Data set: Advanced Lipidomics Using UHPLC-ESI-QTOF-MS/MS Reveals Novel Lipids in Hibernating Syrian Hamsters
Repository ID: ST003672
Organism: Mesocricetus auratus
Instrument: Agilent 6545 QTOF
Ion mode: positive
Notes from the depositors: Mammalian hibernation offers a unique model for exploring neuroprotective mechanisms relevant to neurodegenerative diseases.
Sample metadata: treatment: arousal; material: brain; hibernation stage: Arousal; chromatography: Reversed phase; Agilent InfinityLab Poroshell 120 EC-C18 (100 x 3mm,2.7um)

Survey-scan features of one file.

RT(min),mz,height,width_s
0.75,199.990,1.8e3,4
0.75,214.006,1.4e3,5
0.75,475.324,1.2e3,3
0.75,322.054,8.9e2,4
0.77,284.972,3.9e3,3
0.77,152.023,3.7e3,4
0.77,300.946,3.4e3,3
0.77,104.992,3.3e3,4
0.77,367.157,3.2e3,3
0.77,300.202,3.2e3,5
0.77,159.028,2.9e3,5
0.77,305.157,2.8e3,4
0.77,371.228,2.6e3,4
0.77,215.964,2.4e3,5
0.77,231.938,2.4e3,6
0.77,172.031,2.1e3,4
0.77,245.954,1.9e3,3
0.77,200.068,1.9e3,4
0.77,323.130,1.8e3,3
0.77,176.008,1.8e3,3
0.77,218.943,1.8e3,3
0.77,140.052,1.5e3,4
0.77,503.335,1.4e3,4
0.77,268.104,1.4e3,4
0.77,491.299,1.2e3,5
0.77,224.986,1.1e3,3
0.77,165.988,1.1e3,4
0.77,163.151,1.1e3,4
0.77,459.307,1.1e3,4
0.77,547.360,1.0e3,4
0.77,463.267,1.0e3,4
0.77,206.138,8.4e2,7
0.77,379.135,7.1e2,6
0.77,166.055,6.7e2,8
0.77,533.342,6.5e2,15
0.77,517.349,6.3e2,4
0.77,272.951,6.2e2,4
0.77,194.920,5.2e2,5
0.79,108.945,2.2e3,7
0.79,233.079,2.1e3,5
